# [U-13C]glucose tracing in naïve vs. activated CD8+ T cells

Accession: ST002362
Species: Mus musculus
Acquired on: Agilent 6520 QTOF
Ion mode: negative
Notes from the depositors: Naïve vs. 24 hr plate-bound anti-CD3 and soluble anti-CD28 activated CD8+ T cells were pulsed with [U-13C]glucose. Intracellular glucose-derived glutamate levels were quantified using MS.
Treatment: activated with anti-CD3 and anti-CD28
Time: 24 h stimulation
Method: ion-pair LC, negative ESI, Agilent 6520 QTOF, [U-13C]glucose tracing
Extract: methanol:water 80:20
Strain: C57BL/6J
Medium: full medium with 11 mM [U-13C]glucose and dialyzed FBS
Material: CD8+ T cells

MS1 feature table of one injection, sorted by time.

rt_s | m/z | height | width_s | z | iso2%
236 | 166.014 | 1.6e3 | 7 | - | -
236 | 279.004 | 1.4e3 | 3 | - | -
236 | 190.064 | 4.0e3 | 9 | - | -
236 | 235.006 | 3.8e3 | 20 | - | -
236 | 219.073 | 3.8e3 | 3 | - | -
236 | 164.013 | 3.8e3 | 5 | - | -
236 | 248.070 | 3.2e3 | 5 | - | -
236 | 131.041 | 3.0e3 | 10 | - | -
236 | 189.056 | 2.9e3 | 3 | - | -
236 | 187.038 | 1.8e3 | 2 | - | -
236 | 411.015 | 1.6e3 | 4 | - | -
236 | 523.026 | 1.6e3 | 13 | - | -
236 | 221.000 | 1.4e3 | 8 | - | -
236 | 535.031 | 1.3e3 | 9 | - | -
236 | 226.014 | 1.2e3 | 4 | - | -
236 | 605.034 | 1.2e3 | 3 | - | -
236 | 293.014 | 1.2e3 | 2 | - | -
237 | 233.080 | 2.9e3 | 4 | - | -
237 | 250.073 | 2.2e3 | 6 | - | -
237 | 409.025 | 1.4e3 | 1 | - | -
237 | 527.030 | 1.4e3 | 10 | - | -
237 | 353.016 | 1.4e3 | 4 | - | -
237 | 517.025 | 1.2e3 | 6 | - | -
237 | 246.068 | 4.6e3 | 6 | - | -
237 | 323.014 | 2.2e3 | 16 | - | -
237 | 431.019 | 2.1e3 | 17 | - | -
237 | 395.023 | 1.8e3 | 1 | - | -
237 | 427.019 | 1.6e3 | 5 | - | -
237 | 223.013 | 1.4e3 | 6 | - | -
237 | 135.015 | 1.4e3 | 3 | - | -
237 | 283.015 | 1.4e3 | 3 | - | -
237 | 255.014 | 1.3e3 | 6 | - | -
237 | 321.017 | 1.3e3 | 2 | - | -
237 | 213.010 | 1.2e3 | 4 | - | -
237 | 249.070 | 4.1e3 | 7 | - | -
237 | 381.018 | 2.3e3 | 6 | - | -
237 | 451.024 | 1.8e3 | 14 | - | -
237 | 265.012 | 1.6e3 | 3 | - | -
237 | 303.009 | 1.6e3 | 5 | - | -
237 | 325.012 | 1.5e3 | 2 | - | -
237 | 329.011 | 1.4e3 | 10 | - | -
237 | 275.002 | 1.2e3 | 2 | - | -
237 | 273.022 | 2.0e3 | 6 | - | -
237 | 563.028 | 1.7e3 | 12 | - | -
237 | 193.008 | 1.7e3 | 2 | - | -
237 | 319.012 | 1.7e3 | 6 | - | -
237 | 305.016 | 1.7e3 | 6 | - | -
237 | 251.078 | 1.5e3 | 4 | - | -
237 | 313.013 | 1.5e3 | 10 | - | -
237 | 251.006 | 1.5e3 | 4 | - | -
237 | 347.018 | 1.5e3 | 2 | - | -
237 | 377.012 | 1.4e3 | 2 | - | -
237 | 144.041 | 1.4e3 | 8 | - | -
237 | 513.032 | 1.3e3 | 3 | - | -
237 | 537.031 | 1.3e3 | 5 | - | -
238 | 435.017 | 1.7e3 | 9 | - | -
238 | 439.021 | 1.5e3 | 10 | - | -
238 | 401.030 | 1.5e3 | 2 | - | -
238 | 191.016 | 1.3e3 | 7 | - | -
238 | 415.024 | 1.3e3 | 5 | - | -
238 | 511.034 | 1.2e3 | 8 | - | -
238 | 203.043 | 2.7e3 | 8 | - | -
238 | 385.012 | 1.8e3 | 15 | - | -
238 | 445.024 | 1.7e3 | 21 | - | -
238 | 173.028 | 1.7e3 | 5 | - | -
238 | 467.019 | 1.6e3 | 13 | - | -
238 | 182.999 | 1.4e3 | 9 | - | -
238 | 316.940 | 1.3e3 | 5 | - | -
238 | 219.002 | 1.2e3 | 3 | - | -
238 | 103.003 | 3.1e3 | 6 | - | -
238 | 244.998 | 1.9e3 | 6 | - | -
238 | 391.014 | 1.7e3 | 9 | - | -
238 | 515.028 | 1.6e3 | 9 | - | -
238 | 393.015 | 1.6e3 | 9 | - | -
238 | 281.100 | 1.6e3 | 5 | - | -
238 | 475.023 | 1.5e3 | 15 | - | -
238 | 281.013 | 1.5e3 | 4 | - | -
238 | 539.025 | 1.5e3 | 6 | - | -
238 | 263.010 | 1.2e3 | 2 | - | -
238 | 161.051 | 2.8e3 | 3 | - | -
238 | 253.002 | 2.6e3 | 10 | - | -
238 | 187.042 | 1.9e3 | 5 | - | -
238 | 387.019 | 1.9e3 | 10 | - | -
238 | 265.007 | 1.9e3 | 12 | - | -
238 | 249.000 | 1.6e3 | 3 | - | -
238 | 307.011 | 1.5e3 | 6 | - | -
238 | 505.026 | 1.4e3 | 14 | - | -
238 | 283.009 | 1.4e3 | 2 | - | -
238 | 441.021 | 1.3e3 | 9 | - | -
239 | 177.005 | 2.3e3 | 9 | - | -
239 | 205.050 | 2.2e3 | 4 | - | -
239 | 361.009 | 2.0e3 | 5 | - | -
239 | 437.017 | 1.5e3 | 2 | - | -
239 | 295.017 | 1.3e3 | 2 | - | -
239 | 191.071 | 3.6e3 | 9 | - | -
239 | 357.013 | 1.7e3 | 6 | - | -
239 | 217.022 | 1.7e3 | 3 | - | -
239 | 375.009 | 1.5e3 | 4 | - | -
239 | 162.998 | 1.5e3 | 5 | - | -
239 | 118.038 | 1.3e3 | 3 | - | -
239 | 203.000 | 3.7e3 | 19 | - | -
239 | 59.013 | 2.0e3 | 11 | - | -
239 | 415.021 | 1.5e3 | 5 | - | -
239 | 234.057 | 1.5e3 | 1 | - | -
239 | 499.023 | 1.4e3 | 8 | - | -
239 | 379.015 | 1.4e3 | 6 | - | -
239 | 371.017 | 1.4e3 | 4 | - | -
239 | 421.021 | 1.3e3 | 10 | - | -
239 | 273.019 | 2.0e3 | 4 | - | -
239 | 269.006 | 1.8e3 | 4 | - | -
239 | 495.028 | 1.5e3 | 8 | - | -
239 | 427.027 | 1.4e3 | 3 | - | -
239 | 409.021 | 1.4e3 | 3 | 1 | 95
239 | 116.031 | 1.2e3 | 2 | - | -
240 | 259.006 | 2.5e3 | 7 | - | -
240 | 301.016 | 1.4e3 | 1 | - | -
240 | 533.032 | 1.2e3 | 3 | - | -
240 | 230.056 | 1.2e3 | 7 | - | -
240 | 541.032 | 1.2e3 | 7 | - | -
240 | 150.035 | 3.6e3 | 14 | - | -
240 | 333.015 | 1.7e3 | 4 | - | -
240 | 433.026 | 1.2e3 | 1 | - | -
240 | 601.034 | 1.2e3 | 19 | - | -
240 | 477.027 | 1.5e3 | 13 | - | -
240 | 152.047 | 2.2e3 | 9 | - | -
240 | 289.019 | 1.3e3 | 2 | - | -
240 | 180.999 | 1.3e3 | 4 | - | -
240 | 545.024 | 1.2e3 | 2 | - | -
240 | 517.023 | 1.2e3 | 3 | - | -
241 | 225.003 | 1.8e3 | 1 | - | -
241 | 359.014 | 1.5e3 | 5 | - | -
241 | 513.032 | 1.2e3 | 2 | - | -
241 | 105.019 | 3.0e3 | 6 | - | -
241 | 353.013 | 1.4e3 | 5 | - | -
241 | 487.023 | 1.4e3 | 6 | - | -
241 | 433.021 | 1.4e3 | 3 | - | -
241 | 389.018 | 1.3e3 | 6 | - | -
241 | 347.016 | 1.3e3 | 3 | - | -
241 | 457.025 | 1.2e3 | 3 | - | -
241 | 205.045 | 1.5e3 | 1 | - | -
241 | 295.010 | 1.3e3 | 1 | - | -
241 | 459.022 | 1.2e3 | 8 | - | -
241 | 255.017 | 1.2e3 | 4 | - | -
242 | 273.017 | 1.5e3 | 1 | - | -
242 | 325.009 | 1.3e3 | 8 | - | -
242 | 201.000 | 1.2e3 | 2 | - | -
242 | 151.043 | 3.3e3 | 8 | - | -
242 | 317.009 | 2.5e3 | 3 | - | -
242 | 319.010 | 1.7e3 | 2 | - | -
242 | 269.006 | 1.4e3 | 3 | - | -
242 | 357.008 | 1.4e3 | 5 | - | -
242 | 285.128 | 1.3e3 | 2 | - | -
242 | 229.004 | 1.2e3 | 5 | - | -
242 | 447.142 | 4.8e3 | 5 | - | -
242 | 225.006 | 1.4e3 | 5 | - | -
242 | 189.047 | 1.4e3 | 2 | - | -
242 | 232.053 | 3.3e3 | 9 | - | -
242 | 235.003 | 2.3e3 | 5 | - | -
242 | 289.033 | 1.8e3 | 6 | - | -
242 | 373.019 | 1.8e3 | 4 | - | -
242 | 381.015 | 1.7e3 | 1 | - | -
242 | 449.016 | 1.6e3 | 7 | - | -
242 | 327.012 | 1.5e3 | 14 | - | -
242 | 401.016 | 1.3e3 | 7 | - | -
242 | 375.014 | 1.3e3 | 5 | - | -
242 | 497.029 | 1.2e3 | 2 | - | -
242 | 427.023 | 1.2e3 | 2 | 1 | -
243 | 116.007 | 2.1e3 | 17 | - | -
243 | 251.012 | 1.5e3 | 4 | - | -
243 | 415.017 | 1.2e3 | 8 | - | -
243 | 236.060 | 4.3e3 | 9 | - | -
243 | 407.021 | 1.3e3 | 3 | - | -
243 | 448.145 | 1.3e3 | 3 | - | -
243 | 391.016 | 1.3e3 | 4 | - | -
243 | 245.989 | 1.2e3 | 3 | - | -
243 | 139.007 | 3.4e3 | 4 | - | -
243 | 273.015 | 1.5e3 | 2 | - | -
243 | 305.020 | 1.4e3 | 2 | - | -
243 | 469.028 | 1.2e3 | 2 | - | -
243 | 118.014 | 3.3e3 | 16 | - | -
243 | 381.020 | 1.8e3 | 1 | 1 | -
243 | 333.014 | 1.7e3 | 6 | - | -
243 | 220.996 | 1.6e3 | 6 | - | -
243 | 395.019 | 1.5e3 | 7 | 1 | -
243 | 319.013 | 1.4e3 | 3 | - | -
244 | 252.999 | 2.0e3 | 6 | - | -
244 | 71.013 | 1.9e3 | 17 | - | -
244 | 146.046 | 3.0e3 | 12 | - | -
244 | 221.000 | 1.3e3 | 2 | - | -
244 | 145.009 | 2.5e3 | 3 | - | -
244 | 237.060 | 2.4e3 | 10 | - | -
244 | 251.007 | 1.2e3 | 2 | - | -
244 | 234.054 | 4.5e3 | 9 | - | -
245 | 304.080 | 1.6e3 | 2 | - | -
245 | 463.023 | 1.3e3 | 3 | - | -
245 | 226.993 | 2.8e3 | 2 | - | -
245 | 139.010 | 1.3e3 | 2 | - | -
245 | 381.012 | 1.3e3 | 2 | - | -
245 | 413.022 | 1.2e3 | 5 | - | -
245 | 301.007 | 1.2e3 | 2 | - | -
245 | 299.013 | 1.2e3 | 5 | - | -
246 | 267.093 | 1.4e3 | 3 | - | -
246 | 381.018 | 1.3e3 | 6 | - | -
247 | 245.986 | 1.9e3 | 9 | - | -
247 | 145.006 | 1.7e3 | 5 | - | -
248 | 245.990 | 1.3e3 | 2 | - | -
248 | 193.027 | 1.2e3 | 4 | - | -
248 | 274.029 | 3.4e3 | 13 | - | -
248 | 281.045 | 3.0e3 | 11 | - | -
248 | 291.031 | 1.2e3 | 4 | - | -
253 | 119.023 | 1.6e3 | 10 | - | -
255 | 280.043 | 4.7e3 | 13 | - | -
255 | 188.041 | 4.5e3 | 2 | - | -
255 | 282.049 | 1.2e3 | 5 | - | -
259 | 983.016 | 3.9e3 | 9 | - | -
259 | 129.019 | 4.3e3 | 3 | - | -
259 | 112.012 | 3.2e3 | 3 | - | -
259 | 86.032 | 2.5e3 | 3 | - | -
259 | 111.007 | 1.2e3 | 3 | - | -
259 | 131.026 | 4.2e3 | 3 | - | -
260 | 157.000 | 1.2e3 | 2 | - | -
261 | 122.976 | 1.6e3 | 11 | - | -
261 | 287.147 | 2.7e3 | 6 | - | -
261 | 154.966 | 2.8e3 | 1 | - | -
261 | 278.087 | 2.2e3 | 4 | - | -
261 | 272.123 | 1.8e3 | 6 | 2 | -
261 | 100.934 | 1.7e3 | 6 | - | -
261 | 280.132 | 1.7e3 | 2 | - | -
261 | 351.032 | 1.3e3 | 1 | - | -
262 | 226.987 | 3.3e3 | 20 | - | -
262 | 161.010 | 1.4e3 | 2 | - | -
262 | 221.079 | 3.4e3 | 3 | - | -
262 | 144.999 | 1.5e3 | 1 | - | -
262 | 296.989 | 1.8e3 | 10 | - | -
262 | 136.991 | 1.6e3 | 1 | - | -
262 | 482.302 | 1.6e3 | 2 | 1 | -
262 | 223.085 | 1.6e3 | 3 | - | -
263 | 115.045 | 1.6e3 | 9 | - | -
263 | 194.994 | 1.3e3 | 5 | - | -
263 | 311.172 | 1.3e3 | 11 | - | -
264 | 379.149 | 1.6e3 | 2 | 1 | -
265 | 160.028 | 1.3e3 | 4 | - | -
265 | 200.991 | 1.5e3 | 3 | - | -
265 | 275.021 | 1.6e3 | 3 | - | -
265 | 175.021 | 1.2e3 | 3 | - | -
266 | 191.055 | 2.4e3 | 10 | - | -
266 | 274.131 | 3.0e3 | 8 | 2 | -
267 | 134.865 | 1.6e3 | 10 | - | -
267 | 189.036 | 1.4e3 | 5 | - | -
267 | 229.039 | 1.2e3 | 2 | - | -
267 | 132.867 | 1.5e3 | 10 | - | -
267 | 145.000 | 1.5e3 | 6 | - | -
267 | 128.027 | 2.5e3 | 2 | - | -
268 | 69.999 | 1.2e3 | 24 | - | -
269 | 259.115 | 1.7e3 | 6 | - | -
269 | 189.034 | 1.3e3 | 7 | - | -
269 | 194.995 | 1.2e3 | 5 | - | -
270 | 966.024 | 2.2e3 | 4 | - | -
271 | 181.071 | 1.3e3 | 6 | - | -
272 | 296.989 | 1.5e3 | 3 | - | -
273 | 140.985 | 1.6e3 | 3 | - | -
273 | 182.991 | 1.3e3 | 15 | - | -
275 | 296.985 | 1.5e3 | 3 | - | -
275 | 78.918 | 1.3e3 | 4 | - | -
276 | 224.761 | 2.2e3 | 2 | - | -
276 | 270.946 | 3.0e3 | 4 | - | -
276 | 272.944 | 3.0e3 | 4 | - | -
276 | 1001.918 | 1.6e3 | 4 | - | -
276 | 999.920 | 1.4e3 | 3 | - | -
276 | 222.764 | 2.2e3 | 5 | - | -
278 | 305.012 | 3.4e3 | 3 | 1 | -
278 | 612.331 | 1.6e3 | 4 | - | -
278 | 464.315 | 2.2e3 | 3 | - | -
278 | 614.345 | 1.7e3 | 3 | 1 | -
279 | 508.339 | 1.5e3 | 4 | 1 | -
280 | 172.992 | 1.4e3 | 2 | - | -
280 | 588.331 | 2.4e3 | 4 | 1 | -
280 | 590.345 | 1.4e3 | 3 | 1 | -
280 | 558.334 | 2.0e3 | 3 | - | -
281 | 451.333 | 1.8e3 | 3 | 1 | -
281 | 503.289 | 1.2e3 | 3 | - | -
281 | 453.340 | 1.5e3 | 2 | - | -
281 | 436.282 | 4.3e3 | 3 | 1 | 12
281 | 439.293 | 3.3e3 | 3 | - | -
282 | 449.326 | 1.4e3 | 3 | - | -
282 | 437.284 | 1.3e3 | 3 | 1 | -
282 | 564.330 | 1.5e3 | 4 | - | -
282 | 498.289 | 4.3e3 | 2 | 1 | -
283 | 189.078 | 4.5e3 | 5 | - | -
283 | 554.373 | 4.6e3 | 3 | - | -
283 | 552.368 | 3.9e3 | 3 | - | -
283 | 551.367 | 3.4e3 | 3 | - | -
283 | 550.363 | 2.3e3 | 3 | - | -
283 | 530.302 | 3.1e3 | 2 | 1 | 37
283 | 559.393 | 2.8e3 | 3 | - | -
283 | 187.071 | 2.2e3 | 3 | 1 | -
283 | 549.361 | 1.8e3 | 3 | - | -
283 | 547.353 | 1.5e3 | 3 | - | -
283 | 548.358 | 1.4e3 | 2 | - | -
283 | 533.311 | 1.4e3 | 4 | 1 | -
284 | 175.062 | 3.0e3 | 4 | - | -
284 | 538.316 | 2.8e3 | 3 | - | -
285 | 612.331 | 1.6e3 | 2 | - | -
285 | 464.313 | 1.3e3 | 2 | - | -
285 | 527.301 | 1.3e3 | 3 | - | -
285 | 614.346 | 1.4e3 | 2 | - | -
285 | 483.319 | 3.5e3 | 3 | 1 | 20
285 | 588.331 | 2.2e3 | 2 | 1 | -
285 | 500.279 | 1.9e3 | 4 | 1 | -
285 | 508.340 | 1.5e3 | 2 | - | -
285 | 503.287 | 1.3e3 | 3 | - | -
286 | 571.370 | 2.3e3 | 3 | 1 | -
286 | 482.309 | 2.1e3 | 2 | - | -
286 | 177.039 | 2.1e3 | 12 | - | -
286 | 482.312 | 2.2e3 | 2 | - | -
286 | 558.338 | 1.6e3 | 1 | - | -
287 | 119.035 | 2.9e3 | 37 | - | -
287 | 512.300 | 1.7e3 | 2 | - | -
287 | 451.336 | 1.3e3 | 2 | - | -
287 | 436.283 | 3.3e3 | 2 | 1 | -
287 | 451.331 | 1.4e3 | 2 | - | -
288 | 439.293 | 2.4e3 | 2 | 1 | -
288 | 453.335 | 1.6e3 | 1 | - | -
288 | 564.328 | 1.8e3 | 2 | 1 | -
288 | 136.024 | 1.6e3 | 7 | - | -
288 | 553.372 | 4.8e3 | 2 | - | -
288 | 554.375 | 4.0e3 | 2 | - | -
288 | 549.361 | 1.7e3 | 3 | - | -
288 | 452.280 | 4.1e3 | 3 | - | -
288 | 551.367 | 3.0e3 | 2 | - | -
288 | 530.303 | 2.7e3 | 2 | - | -
288 | 559.394 | 2.6e3 | 2 | - | -
288 | 550.364 | 1.7e3 | 2 | - | -
288 | 532.302 | 1.2e3 | 3 | - | -
288 | 466.324 | 1.2e3 | 3 | - | -
289 | 455.288 | 4.7e3 | 2 | 1 | -
289 | 552.367 | 3.8e3 | 2 | - | -
289 | 467.327 | 2.3e3 | 2 | 1 | -
289 | 465.321 | 1.9e3 | 2 | - | -
289 | 469.334 | 1.8e3 | 2 | 1 | 43
289 | 176.028 | 1.4e3 | 5 | - | -
290 | 538.316 | 2.2e3 | 2 | 1 | -
290 | 529.350 | 1.7e3 | 2 | - | -
290 | 226.986 | 2.9e3 | 11 | - | -
290 | 526.337 | 2.1e3 | 2 | - | -
291 | 500.278 | 1.3e3 | 2 | - | -
291 | 483.320 | 2.5e3 | 2 | 1 | 23
291 | 482.313 | 1.5e3 | 3 | - | -
292 | 478.295 | 4.7e3 | 2 | 1 | -
292 | 512.300 | 1.5e3 | 2 | 1 | -
293 | 114.993 | 1.7e3 | 10 | - | -
293 | 967.005 | 1.5e3 | 14 | - | -
294 | 467.327 | 2.2e3 | 2 | 1 | -
294 | 469.334 | 1.7e3 | 2 | - | -
294 | 452.277 | 4.2e3 | 2 | 1 | 14
294 | 455.287 | 4.0e3 | 2 | 1 | -
294 | 465.319 | 1.7e3 | 2 | - | -
295 | 365.080 | 3.5e3 | 5 | - | -
296 | 361.066 | 1.4e3 | 5 | - | -
296 | 357.054 | 3.4e3 | 5 | - | -
296 | 288.060 | 2.4e3 | 5 | - | -
296 | 279.037 | 3.0e3 | 5 | - | -
296 | 288.062 | 2.3e3 | 3 | - | -
296 | 341.119 | 1.4e3 | 6 | - | -
297 | 311.073 | 2.5e3 | 4 | - | -
297 | 283.050 | 1.4e3 | 3 | - | -
297 | 313.080 | 1.2e3 | 5 | - | -
297 | 287.062 | 4.3e3 | 5 | - | -
297 | 281.038 | 1.5e3 | 5 | - | -
297 | 233.069 | 1.9e3 | 1 | - | -
297 | 61.988 | 1.5e3 | 5 | - | -
297 | 289.066 | 4.0e3 | 6 | 1 | 14
297 | 134.865 | 1.2e3 | 9 | - | -
298 | 297.093 | 3.7e3 | 6 | - | -
298 | 247.076 | 3.3e3 | 5 | - | -
298 | 332.040 | 2.1e3 | 6 | - | -
298 | 163.022 | 1.4e3 | 6 | - | -
298 | 384.118 | 1.2e3 | 3 | - | -
298 | 293.079 | 1.4e3 | 6 | - | -
298 | 111.014 | 1.4e3 | 1 | - | -
298 | 334.047 | 1.3e3 | 6 | - | -
299 | 235.076 | 1.3e3 | 4 | - | -
299 | 233.068 | 2.5e3 | 3 | - | -
299 | 138.040 | 1.7e3 | 5 | - | -
299 | 112.015 | 1.3e3 | 3 | - | -
300 | 137.037 | 4.3e3 | 5 | - | -
300 | 177.028 | 1.3e3 | 1 | - | -
301 | 114.992 | 1.6e3 | 5 | - | -
303 | 170.996 | 1.8e3 | 4 | - | -
303 | 427.021 | 2.0e3 | 16 | - | -
304 | 257.080 | 1.2e3 | 3 | - | -
304 | 132.029 | 3.5e3 | 3 | - | -
304 | 176.037 | 2.1e3 | 4 | - | -
304 | 178.044 | 2.7e3 | 4 | - | -
304 | 226.981 | 2.0e3 | 23 | - | -
304 | 179.047 | 1.4e3 | 5 | - | -
304 | 177.040 | 4.0e3 | 5 | - | -
304 | 112.012 | 1.8e3 | 11 | - | -
305 | 429.027 | 1.2e3 | 9 | - | -
305 | 134.036 | 2.0e3 | 4 | - | -
